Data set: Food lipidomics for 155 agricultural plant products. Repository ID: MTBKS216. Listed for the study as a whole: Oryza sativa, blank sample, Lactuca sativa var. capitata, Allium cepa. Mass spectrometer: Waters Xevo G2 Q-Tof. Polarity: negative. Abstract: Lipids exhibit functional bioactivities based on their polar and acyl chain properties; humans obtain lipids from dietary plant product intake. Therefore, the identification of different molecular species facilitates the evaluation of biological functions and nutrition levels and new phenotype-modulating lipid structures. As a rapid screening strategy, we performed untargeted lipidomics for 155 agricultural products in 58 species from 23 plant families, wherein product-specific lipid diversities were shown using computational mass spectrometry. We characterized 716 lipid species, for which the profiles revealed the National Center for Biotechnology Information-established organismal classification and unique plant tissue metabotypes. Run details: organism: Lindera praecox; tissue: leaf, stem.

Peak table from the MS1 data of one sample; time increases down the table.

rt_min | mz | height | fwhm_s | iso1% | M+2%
7.30 | 142.886 | 1.8e2 | 3 | - | -
7.31 | 219.844 | 5.1e2 | 1 | - | -
7.31 | 585.514 | 4.0e2 | 3 | - | -
7.31 | 698.482 | 3.5e2 | 2 | - | -
7.31 | 485.291 | 1.8e2 | 2 | - | -
7.31 | 199.807 | 2.7e2 | 6 | - | -
7.31 | 136.054 | 2.1e2 | 4 | - | -
7.32 | 134.035 | 2.2e2 | 9 | - | -
7.32 | 937.546 | 1.6e2 | 3 | - | -
7.32 | 713.633 | 1.5e2 | 2 | - | -
7.32 | 555.476 | 7.5e2 | 4 | - | -
7.32 | 669.457 | 5.7e2 | 9 | - | -
7.32 | 195.811 | 4.4e2 | 7 | - | -
7.32 | 545.492 | 2.7e2 | 4 | - | -
7.32 | 758.462 | 2.4e2 | 2 | 52 | -
7.32 | 682.613 | 3.1e2 | 2 | - | -
7.32 | 947.769 | 1.5e2 | 4 | - | -
7.33 | 670.453 | 2.8e2 | 8 | - | -
7.33 | 1209.988 | 1.7e2 | 4 | - | -
7.34 | 142.883 | 2.3e2 | 3 | - | -
7.34 | 106.040 | 3.4e2 | 3 | - | -
7.34 | 320.713 | 3.2e2 | 5 | - | -
7.34 | 107.025 | 1.4e2 | 5 | - | -
7.34 | 692.447 | 1.3e2 | 2 | - | -
7.34 | 743.660 | 4.4e2 | 2 | - | -
7.34 | 1088.849 | 2.6e2 | 4 | - | -
7.34 | 937.537 | 2.4e2 | 4 | - | -
7.35 | 322.708 | 1.6e2 | 3 | - | -
7.36 | 991.826 | 2.0e2 | 6 | - | -
7.39 | 774.376 | 8.3e2 | 6 | - | -
7.39 | 1400.966 | 2.2e2 | 3 | - | -
7.40 | 1449.942 | 2.1e2 | 3 | - | -
7.40 | 157.929 | 1.7e2 | 10 | - | -
7.41 | 772.382 | 6.6e2 | 6 | 61 | -
7.41 | 696.562 | 5.8e2 | 5 | - | -
7.41 | 144.883 | 3.4e2 | 3 | - | -
7.42 | 694.436 | 2.0e2 | 9 | - | -
7.42 | 123.056 | 1.7e2 | 4 | - | -
7.44 | 299.200 | 4.3e2 | 7 | - | -
7.46 | 756.434 | 2.4e2 | 5 | - | -
7.47 | 771.518 | 1.6e2 | 7 | - | -
7.47 | 900.784 | 7.0e2 | 4 | 86 | -
7.47 | 817.737 | 3.9e2 | 7 | - | -
7.47 | 755.407 | 3.1e2 | 12 | - | -
7.48 | 109.040 | 6.6e2 | 6 | - | -
7.48 | 864.700 | 2.0e2 | 3 | - | -
7.49 | 299.204 | 6.3e2 | 9 | - | -
7.49 | 695.477 | 4.9e2 | 7 | - | -
7.49 | 555.481 | 4.4e2 | 4 | - | -
7.51 | 322.715 | 3.1e2 | 13 | - | -
7.51 | 734.456 | 2.4e2 | 3 | - | -
7.51 | 101.934 | 1.8e2 | 12 | - | -
7.52 | 148.048 | 1.8e2 | 4 | - | -
7.53 | 142.882 | 2.4e2 | 10 | - | -
7.53 | 684.568 | 1.4e2 | 3 | - | -
7.55 | 219.847 | 4.6e2 | 6 | - | -
7.55 | 527.450 | 3.6e2 | 3 | - | -
7.55 | 698.477 | 3.5e2 | 4 | - | -
7.55 | 938.533 | 2.8e2 | 9 | - | -
7.56 | 693.447 | 5.2e2 | 3 | - | -
7.56 | 219.841 | 4.3e2 | 9 | - | -
7.56 | 320.715 | 2.8e2 | 4 | - | -
7.56 | 944.766 | 6.2e2 | 3 | - | -
7.56 | 614.554 | 2.7e2 | 3 | - | -
7.56 | 766.674 | 2.6e2 | 4 | - | -
7.58 | 669.442 | 5.4e2 | 5 | - | -
7.58 | 976.818 | 4.5e2 | 3 | - | -
7.59 | 989.793 | 6.1e2 | 4 | - | -
7.59 | 765.673 | 4.2e2 | 4 | - | -
7.59 | 221.843 | 4.0e2 | 7 | - | -
7.59 | 545.493 | 2.4e2 | 6 | - | -
7.59 | 975.820 | 2.3e2 | 5 | - | -
7.60 | 951.515 | 2.2e2 | 2 | - | -
7.61 | 144.882 | 3.9e2 | 5 | - | -
7.61 | 673.478 | 3.4e2 | 8 | - | -
7.61 | 614.544 | 1.9e2 | 4 | - | -
7.61 | 160.848 | 1.6e2 | 4 | - | -
7.61 | 783.582 | 1.3e2 | 5 | - | -
7.63 | 670.459 | 2.6e2 | 3 | - | -
7.63 | 765.681 | 1.6e2 | 3 | - | -
7.63 | 697.476 | 3.7e2 | 4 | - | -
7.63 | 937.529 | 3.1e2 | 5 | - | -
7.63 | 715.654 | 2.2e2 | 4 | - | -
7.63 | 1560.124 | 1.6e2 | 3 | - | -
7.64 | 809.735 | 6.8e2 | 3 | - | -
7.64 | 585.519 | 5.9e2 | 5 | - | -
7.64 | 721.657 | 2.6e2 | 3 | - | -
7.64 | 134.034 | 1.9e2 | 2 | - | -
7.64 | 197.807 | 7.0e2 | 4 | - | -
7.64 | 324.716 | 2.2e2 | 2 | - | -
7.65 | 123.057 | 2.3e2 | 2 | - | -
7.65 | 699.496 | 2.0e2 | 3 | - | -
7.65 | 952.519 | 1.4e2 | 2 | - | -
7.65 | 1525.148 | 4.4e2 | 3 | - | -
7.65 | 975.808 | 2.5e2 | 3 | - | -
7.66 | 1063.794 | 1.5e2 | 2 | - | -
7.66 | 255.825 | 2.6e2 | 1 | - | -
7.66 | 1165.910 | 1.9e2 | 2 | - | -
7.67 | 109.040 | 5.4e2 | 2 | - | -
7.67 | 517.455 | 1.9e2 | 2 | - | -
7.67 | 1166.950 | 1.8e2 | 2 | - | -
7.67 | 951.518 | 1.4e2 | 1 | - | -
7.67 | 137.012 | 1.4e2 | 2 | - | -
7.68 | 584.522 | 6.5e2 | 3 | - | -
7.68 | 555.475 | 6.1e2 | 1 | - | -
7.68 | 774.745 | 1.4e2 | 2 | - | -
7.68 | 320.715 | 2.8e2 | 2 | - | -
7.68 | 990.808 | 1.6e2 | 2 | - | -
7.68 | 146.877 | 1.3e2 | 3 | - | -
7.69 | 1526.165 | 1.7e2 | 2 | - | -
7.70 | 625.555 | 4.9e2 | 2 | - | -
7.70 | 129.019 | 4.4e2 | 2 | - | -
7.70 | 746.587 | 2.4e2 | 3 | - | -
7.70 | 527.445 | 2.1e2 | 2 | - | -
7.70 | 121.040 | 1.5e2 | 3 | - | -
7.71 | 136.052 | 2.3e2 | 3 | - | -
7.71 | 189.860 | 1.7e2 | 3 | - | -
7.72 | 322.715 | 3.6e2 | 4 | - | -
7.72 | 938.524 | 1.7e2 | 2 | - | -
7.72 | 695.472 | 3.9e2 | 4 | - | -
7.72 | 545.496 | 1.8e2 | 1 | - | -
7.72 | 699.491 | 1.6e2 | 2 | - | -
7.72 | 697.501 | 1.5e2 | 2 | - | -
7.72 | 734.466 | 1.4e2 | 2 | - | -
7.73 | 320.727 | 2.6e2 | 2 | - | -
7.73 | 1525.163 | 2.1e2 | 1 | - | -
7.73 | 146.960 | 1.8e2 | 2 | - | -
7.73 | 182.838 | 2.2e2 | 1 | - | -
7.74 | 670.437 | 4.5e2 | 2 | - | -
7.74 | 299.198 | 5.9e2 | 4 | - | -
7.74 | 758.463 | 1.5e2 | 5 | - | -
7.75 | 221.840 | 5.7e2 | 1 | - | -
7.75 | 142.883 | 3.2e2 | 9 | - | -
7.75 | 257.820 | 2.3e2 | 1 | - | -
7.75 | 187.943 | 2.3e2 | 2 | - | -
7.75 | 989.813 | 1.8e2 | 2 | - | -
7.75 | 199.805 | 2.8e2 | 3 | - | -
7.75 | 300.201 | 2.1e2 | 4 | - | -
7.75 | 255.826 | 1.8e2 | 2 | - | -
7.75 | 197.808 | 6.4e2 | 5 | - | -
7.75 | 693.455 | 4.1e2 | 5 | - | -
7.76 | 838.770 | 2.4e2 | 1 | - | -
7.76 | 144.879 | 3.6e2 | 2 | - | -
7.76 | 485.280 | 2.3e2 | 2 | - | -
7.76 | 556.474 | 1.8e2 | 2 | - | -
7.76 | 958.779 | 1.7e2 | 2 | - | -
7.76 | 734.441 | 1.3e2 | 2 | - | -
7.77 | 134.898 | 1.9e2 | 2 | - | -
7.77 | 299.203 | 7.3e2 | 2 | - | -
7.77 | 669.452 | 7.0e2 | 4 | - | -
7.77 | 162.838 | 2.2e2 | 3 | - | -
7.78 | 696.468 | 3.9e2 | 2 | - | -
7.78 | 697.475 | 3.3e2 | 2 | - | -
7.78 | 527.450 | 2.8e2 | 1 | - | -
7.78 | 195.811 | 6.4e2 | 3 | - | -
7.78 | 101.935 | 2.6e2 | 2 | - | -
7.78 | 447.087 | 2.2e2 | 2 | - | -
7.78 | 545.490 | 1.8e2 | 3 | - | -
7.78 | 862.686 | 6.1e2 | 2 | - | -
7.78 | 975.805 | 4.1e2 | 2 | - | -
7.78 | 837.762 | 3.5e2 | 2 | - | -
7.78 | 134.035 | 2.0e2 | 3 | - | -
7.79 | 187.943 | 4.3e2 | 2 | - | -
7.79 | 839.787 | 3.6e2 | 3 | - | -
7.79 | 320.715 | 3.0e2 | 2 | - | -
7.79 | 157.933 | 1.6e2 | 2 | - | -
7.79 | 123.055 | 1.4e2 | 3 | - | -
7.79 | 694.456 | 3.1e2 | 2 | - | -
7.80 | 695.456 | 4.4e2 | 2 | - | -
7.80 | 613.546 | 3.7e2 | 1 | - | -
7.80 | 691.437 | 1.9e2 | 3 | - | -
7.80 | 840.789 | 2.6e2 | 5 | - | -
7.80 | 951.528 | 2.3e2 | 3 | - | -
7.80 | 200.858 | 2.2e2 | 2 | - | -
7.81 | 180.841 | 7.0e2 | 9 | - | -
7.81 | 938.538 | 3.1e2 | 3 | - | -
7.81 | 299.203 | 5.3e2 | 2 | - | -
7.82 | 975.816 | 4.5e2 | 5 | - | -
7.82 | 545.491 | 2.2e2 | 2 | - | -
7.83 | 900.798 | 1.8e2 | 3 | - | -
7.84 | 142.882 | 2.3e2 | 4 | - | -
7.84 | 703.588 | 2.3e2 | 5 | - | -
7.84 | 931.859 | 1.5e2 | 3 | - | -
7.85 | 219.847 | 4.6e2 | 5 | - | -
7.85 | 930.831 | 4.4e2 | 6 | - | -
7.85 | 123.054 | 2.6e2 | 3 | - | -
7.85 | 952.512 | 2.2e2 | 3 | - | -
7.86 | 300.203 | 1.5e2 | 5 | - | -
7.88 | 656.529 | 3.6e2 | 2 | - | -
7.88 | 613.557 | 1.5e2 | 4 | - | -
7.88 | 937.528 | 4.0e2 | 2 | - | -
7.89 | 697.481 | 2.3e2 | 6 | - | -
7.90 | 670.446 | 6.6e2 | 2 | - | -
7.90 | 545.491 | 2.2e2 | 3 | - | -
7.90 | 136.053 | 1.8e2 | 4 | - | -
7.91 | 693.454 | 3.6e2 | 4 | - | -
7.91 | 952.522 | 1.6e2 | 1 | - | -
7.92 | 159.975 | 1.9e2 | 2 | - | -
7.92 | 991.801 | 1.9e2 | 1 | - | -
7.92 | 915.749 | 4.4e2 | 3 | - | -
7.92 | 641.579 | 4.1e2 | 2 | - | -
7.92 | 487.420 | 1.3e2 | 3 | - | -
7.93 | 299.205 | 6.0e2 | 3 | - | -
7.93 | 892.737 | 2.0e2 | 3 | - | -
7.93 | 243.903 | 1.6e2 | 3 | - | -
7.93 | 1018.825 | 2.9e2 | 2 | - | -
7.93 | 101.933 | 2.7e2 | 4 | - | -
7.94 | 673.475 | 7.9e2 | 2 | - | -
7.94 | 136.051 | 2.9e2 | 1 | - | -
7.94 | 322.711 | 2.3e2 | 2 | - | -
7.94 | 123.055 | 2.3e2 | 3 | - | -
7.95 | 669.446 | 5.8e2 | 6 | - | -
7.95 | 915.727 | 4.0e2 | 3 | - | -
7.95 | 584.522 | 4.0e2 | 4 | - | -
7.95 | 699.482 | 2.9e2 | 2 | - | -
7.95 | 447.090 | 1.6e2 | 3 | - | -
7.95 | 180.837 | 7.8e2 | 5 | - | -
7.95 | 121.039 | 3.0e2 | 2 | - | -
7.95 | 1044.831 | 1.9e2 | 1 | - | -
7.96 | 693.464 | 4.4e2 | 2 | - | -
7.96 | 972.797 | 3.0e2 | 1 | - | -
7.96 | 144.881 | 3.5e2 | 3 | - | -
7.96 | 951.507 | 3.0e2 | 3 | - | -
7.96 | 257.820 | 1.6e2 | 4 | - | -
7.97 | 195.813 | 4.1e2 | 6 | - | -
7.97 | 691.435 | 3.7e2 | 2 | - | -
7.97 | 1017.840 | 3.3e2 | 2 | - | -
7.97 | 197.810 | 4.5e2 | 2 | - | -
7.97 | 837.763 | 3.6e2 | 2 | 74 | -
7.97 | 255.822 | 2.2e2 | 2 | - | -
7.98 | 991.824 | 3.5e2 | 3 | - | -
7.98 | 693.449 | 3.6e2 | 4 | - | -
7.98 | 138.020 | 2.2e2 | 2 | - | -
7.98 | 182.837 | 2.2e2 | 2 | - | -
7.98 | 1020.839 | 1.9e2 | 2 | - | -
8.00 | 696.476 | 3.8e2 | 2 | - | -
8.00 | 673.472 | 3.0e2 | 3 | - | -
8.00 | 123.051 | 1.5e2 | 2 | - | -
8.00 | 299.199 | 4.7e2 | 2 | - | -
8.00 | 101.935 | 2.4e2 | 1 | - | -
8.01 | 106.042 | 2.4e2 | 2 | - | -
8.01 | 109.040 | 7.6e2 | 9 | - | -
8.01 | 197.807 | 5.0e2 | 10 | - | -
8.01 | 135.044 | 1.9e2 | 3 | - | -
8.01 | 221.846 | 1.6e2 | 3 | - | -
8.02 | 1019.836 | 3.6e2 | 4 | - | -
8.02 | 837.766 | 4.7e2 | 4 | - | -
8.02 | 527.447 | 2.1e2 | 4 | - | -
8.02 | 101.932 | 1.7e2 | 2 | - | -
8.03 | 991.827 | 4.4e2 | 4 | - | -
8.03 | 123.056 | 3.1e2 | 1 | - | -
8.03 | 320.721 | 2.4e2 | 3 | - | -
8.03 | 937.525 | 1.7e2 | 5 | 72 | -
8.04 | 669.449 | 5.7e2 | 4 | 52 | -
8.04 | 148.052 | 1.5e2 | 2 | - | -
8.04 | 199.802 | 2.9e2 | 3 | - | -
8.04 | 971.798 | 2.5e2 | 3 | - | -
8.05 | 992.847 | 1.7e2 | 2 | - | -
8.05 | 146.960 | 1.4e2 | 3 | - | -
8.05 | 197.813 | 5.1e2 | 2 | - | -
8.05 | 121.040 | 2.7e2 | 1 | - | -
8.06 | 669.459 | 6.8e2 | 2 | - | -
8.06 | 139.009 | 1.6e2 | 3 | - | -
8.06 | 1019.811 | 1.6e2 | 2 | - | -
8.06 | 693.438 | 2.3e2 | 2 | - | -
8.07 | 109.038 | 5.1e2 | 2 | - | -
8.07 | 130.040 | 4.5e2 | 3 | - | -
8.07 | 257.823 | 1.8e2 | 2 | - | -
8.07 | 119.026 | 1.7e2 | 3 | - | -
8.08 | 146.879 | 3.7e2 | 1 | - | -
8.08 | 963.789 | 1.7e2 | 5 | - | -
8.08 | 691.437 | 1.7e2 | 4 | - | -
8.08 | 694.455 | 1.3e2 | 2 | - | -
8.08 | 555.472 | 4.1e2 | 2 | - | -
8.08 | 219.843 | 3.5e2 | 2 | - | -
8.08 | 992.840 | 2.6e2 | 3 | - | -
8.08 | 134.037 | 2.1e2 | 3 | - | -
8.09 | 695.462 | 7.8e2 | 5 | 29 | -
8.09 | 101.935 | 2.6e2 | 4 | - | -
8.09 | 127.052 | 2.1e2 | 2 | - | -
8.09 | 583.514 | 5.9e2 | 3 | - | -
8.09 | 905.780 | 1.4e2 | 2 | - | -
8.09 | 584.511 | 5.2e2 | 1 | - | -
8.10 | 195.809 | 4.1e2 | 4 | - | -
8.10 | 975.814 | 1.4e2 | 3 | - | -
8.10 | 187.941 | 1.6e2 | 3 | - | -
8.11 | 142.881 | 3.5e2 | 4 | - | -
8.11 | 123.056 | 3.1e2 | 2 | - | -
8.11 | 867.798 | 1.8e2 | 2 | - | -
8.11 | 555.482 | 3.1e2 | 5 | - | -
8.11 | 485.284 | 2.4e2 | 3 | - | -
8.12 | 920.784 | 3.0e2 | 2 | - | -
8.12 | 829.766 | 2.2e2 | 1 | - | -
8.12 | 138.021 | 1.7e2 | 3 | - | -
8.12 | 221.844 | 2.9e2 | 4 | - | -
8.13 | 612.540 | 4.9e2 | 1 | - | -
8.13 | 487.416 | 3.2e2 | 3 | - | -
8.13 | 107.024 | 1.4e2 | 2 | - | -
8.14 | 201.957 | 1.5e2 | 2 | - | -
8.14 | 937.520 | 2.3e2 | 3 | - | -
8.14 | 939.530 | 1.4e2 | 3 | - | -
8.14 | 322.718 | 3.2e2 | 2 | - | -
8.14 | 320.717 | 2.5e2 | 3 | - | -
8.14 | 199.807 | 1.8e2 | 3 | - | -
8.14 | 137.035 | 1.6e2 | 2 | - | -
8.15 | 672.473 | 7.3e2 | 2 | - | -
8.15 | 927.817 | 4.7e2 | 3 | - | -
8.15 | 865.801 | 2.9e2 | 2 | - | -
8.15 | 697.488 | 2.5e2 | 1 | - | -
8.15 | 121.037 | 1.6e2 | 3 | - | -
8.15 | 299.199 | 7.4e2 | 2 | - | -
8.15 | 197.807 | 5.2e2 | 11 | - | -
8.15 | 669.454 | 4.8e2 | 2 | - | -
8.15 | 800.719 | 3.2e2 | 1 | - | -
8.15 | 447.096 | 3.1e2 | 3 | - | -
8.15 | 224.903 | 1.5e2 | 2 | - | -
8.16 | 142.885 | 2.8e2 | 4 | - | -
8.16 | 952.507 | 2.0e2 | 2 | - | -
8.16 | 148.050 | 1.6e2 | 1 | - | -
8.16 | 555.470 | 2.6e2 | 3 | - | -
8.16 | 937.537 | 2.4e2 | 1 | - | -
8.17 | 799.713 | 8.3e2 | 2 | - | -
8.17 | 324.705 | 3.8e2 | 2 | - | -
8.17 | 159.976 | 2.0e2 | 3 | - | -
8.17 | 748.604 | 1.4e2 | 5 | - | -
8.17 | 867.821 | 5.9e2 | 2 | - | -
8.17 | 612.544 | 3.7e2 | 2 | - | -
8.17 | 123.054 | 1.8e2 | 2 | - | -
8.17 | 319.218 | 1.5e2 | 2 | - | -
8.18 | 800.711 | 3.2e2 | 2 | - | -
8.18 | 696.469 | 2.7e2 | 6 | - | -
8.18 | 487.414 | 2.7e2 | 1 | - | -
8.18 | 136.054 | 2.0e2 | 6 | - | -
8.19 | 612.538 | 4.3e2 | 4 | - | -
8.19 | 261.893 | 3.4e2 | 3 | - | -
8.20 | 219.847 | 5.3e2 | 4 | - | -
8.20 | 693.445 | 4.9e2 | 5 | - | -
8.20 | 221.840 | 3.4e2 | 5 | - | -
8.20 | 865.802 | 2.4e2 | 2 | - | -
8.20 | 938.528 | 1.5e2 | 3 | - | -
8.20 | 299.199 | 5.9e2 | 4 | - | -
8.20 | 937.546 | 2.0e2 | 3 | - | -
8.20 | 240.872 | 1.5e2 | 2 | - | -
8.21 | 195.811 | 4.3e2 | 6 | - | -
8.21 | 187.938 | 1.3e2 | 4 | - | -
8.21 | 121.045 | 1.8e2 | 4 | - | -
8.23 | 195.813 | 5.2e2 | 2 | - | -
8.23 | 101.932 | 2.7e2 | 2 | - | -
8.24 | 669.449 | 6.3e2 | 4 | - | -
8.24 | 691.433 | 2.5e2 | 3 | - | -
8.24 | 159.974 | 1.8e2 | 2 | - | -
8.25 | 758.443 | 2.0e2 | 1 | - | -
8.25 | 1003.848 | 1.6e2 | 2 | - | -
8.25 | 299.201 | 4.9e2 | 4 | - | -
8.25 | 695.466 | 4.4e2 | 5 | - | -
8.25 | 144.884 | 2.9e2 | 3 | - | -
8.25 | 137.011 | 1.7e2 | 4 | - | -
8.25 | 109.041 | 7.3e2 | 9 | - | -
8.26 | 144.879 | 3.6e2 | 2 | - | -
8.26 | 157.050 | 1.9e2 | 1 | - | -
8.26 | 106.041 | 2.6e2 | 2 | - | -
8.27 | 669.456 | 3.5e2 | 2 | - | -
8.27 | 322.717 | 2.9e2 | 2 | - | -
8.28 | 136.051 | 1.7e2 | 3 | - | -
8.29 | 584.514 | 2.1e2 | 3 | - | -
8.30 | 197.808 | 4.8e2 | 3 | - | -
8.30 | 694.448 | 2.6e2 | 4 | - | -
8.30 | 937.550 | 1.5e2 | 2 | - | -
8.30 | 920.777 | 3.0e2 | 1 | - | -
8.30 | 142.883 | 2.6e2 | 4 | - | -
8.30 | 130.045 | 1.5e2 | 2 | - | -
8.30 | 699.513 | 1.4e2 | 3 | - | -
8.30 | 145.042 | 1.3e2 | 2 | - | -
8.31 | 697.479 | 2.3e2 | 2 | - | -
8.31 | 299.206 | 7.1e2 | 1 | - | -
8.31 | 555.482 | 3.2e2 | 2 | - | -
8.31 | 142.881 | 2.5e2 | 4 | - | -
8.31 | 146.961 | 2.1e2 | 3 | - | -
8.32 | 691.428 | 2.2e2 | 3 | - | -
8.33 | 320.711 | 2.1e2 | 3 | - | -
8.33 | 221.840 | 2.0e2 | 7 | - | -
8.33 | 148.052 | 2.0e2 | 3 | - | -
8.33 | 1019.810 | 1.5e2 | 3 | - | -
8.33 | 695.459 | 5.7e2 | 2 | - | -
8.33 | 669.446 | 5.4e2 | 4 | - | -
8.33 | 255.818 | 2.6e2 | 2 | - | -
8.33 | 134.035 | 2.5e2 | 2 | - | -
8.33 | 144.919 | 1.9e2 | 3 | - | -
8.33 | 121.040 | 1.6e2 | 3 | - | -
8.34 | 320.718 | 6.1e2 | 3 | - | -
8.34 | 430.638 | 1.4e2 | 2 | - | -
8.34 | 102.934 | 2.4e2 | 3 | - | -
8.34 | 1019.827 | 2.2e2 | 4 | - | -
8.34 | 156.981 | 1.6e2 | 2 | - | -
8.35 | 195.814 | 7.1e2 | 1 | - | -
8.35 | 144.880 | 4.2e2 | 4 | - | -
8.35 | 951.506 | 2.3e2 | 2 | - | -
8.35 | 123.057 | 2.0e2 | 3 | - | -
8.35 | 943.783 | 3.1e2 | 2 | - | -
8.36 | 670.453 | 3.5e2 | 7 | - | -
